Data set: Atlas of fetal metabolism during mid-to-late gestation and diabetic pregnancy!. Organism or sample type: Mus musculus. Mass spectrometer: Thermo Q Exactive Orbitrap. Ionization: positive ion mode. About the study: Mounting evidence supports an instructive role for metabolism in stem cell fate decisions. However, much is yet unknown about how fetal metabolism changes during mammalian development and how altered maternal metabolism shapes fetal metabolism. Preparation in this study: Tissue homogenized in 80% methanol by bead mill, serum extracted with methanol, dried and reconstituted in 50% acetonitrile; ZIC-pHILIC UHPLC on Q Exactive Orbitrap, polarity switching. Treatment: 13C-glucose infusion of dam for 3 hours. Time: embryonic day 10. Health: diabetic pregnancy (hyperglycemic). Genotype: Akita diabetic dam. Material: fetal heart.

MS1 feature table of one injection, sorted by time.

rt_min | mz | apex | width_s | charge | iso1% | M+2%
12.88 | 200.1185 | 1.2e4 | 27 | - | - | -
12.88 | 289.1112 | 1.1e4 | 24 | - | - | -
12.88 | 285.1800 | 8.7e3 | 41 | - | - | -
12.88 | 182.1173 | 6.0e3 | 142 | - | - | -
12.88 | 174.1487 | 5.9e3 | 313 | - | - | -
12.88 | 142.0263 | 5.7e3 | 34 | - | - | -
12.88 | 101.0600 | 5.3e3 | 24 | - | - | -
12.94 | 257.1524 | 3.5e5 | 30 | 1 | 10 | 5
12.94 | 176.1161 | 2.5e5 | 27 | 1 | 5 | -
12.94 | 197.1005 | 2.4e5 | 27 | 1 | 6 | -
12.94 | 284.1961 | 9.2e4 | 34 | 1 | 18 | -
12.94 | 219.0823 | 6.4e4 | 24 | - | - | -
12.94 | 219.1082 | 5.2e4 | 27 | - | - | -
12.94 | 295.0769 | 4.8e4 | 27 | - | - | -
12.94 | 175.1055 | 3.6e4 | 20 | - | - | -
12.94 | 254.0918 | 2.2e4 | 24 | - | - | -
12.94 | 180.1590 | 2.1e4 | 584 | - | - | -
12.94 | 157.1697 | 1.9e4 | 78 | - | - | -
12.94 | 317.0587 | 1.7e4 | 27 | - | - | -
12.94 | 428.2744 | 1.5e4 | 34 | - | - | -
12.94 | 179.0902 | 1.4e4 | 27 | - | - | -
12.94 | 213.0742 | 1.3e4 | 24 | - | - | -
12.94 | 235.1684 | 1.2e4 | 575 | - | - | -
12.94 | 220.1816 | 1.1e4 | 500 | - | - | -
12.94 | 327.3362 | 1.1e4 | 14 | - | - | -
12.94 | 325.3202 | 1.0e4 | 33 | - | - | -
12.94 | 237.0805 | 9.6e3 | 24 | - | - | -
12.94 | 235.0977 | 9.1e3 | 24 | - | - | -
12.94 | 297.1589 | 8.1e3 | 106 | - | - | -
12.94 | 339.2633 | 7.9e3 | 27 | - | - | -
12.94 | 220.1771 | 7.7e3 | 164 | - | - | -
12.94 | 198.1486 | 7.0e3 | 115 | - | - | -
12.94 | 235.0561 | 6.3e3 | 14 | - | - | -
12.94 | 216.1228 | 6.2e3 | 306 | - | - | -
12.94 | 288.1150 | 6.2e3 | 17 | - | - | -
12.94 | 181.1330 | 6.0e3 | 90 | - | - | -
12.94 | 165.1019 | 5.6e3 | 30 | - | - | -
12.94 | 287.2213 | 5.0e3 | 20 | - | - | -
12.99 | 175.1451 | 1.4e5 | 14 | 1 | 7 | -
12.99 | 175.1273 | 9.6e4 | 17 | - | - | -
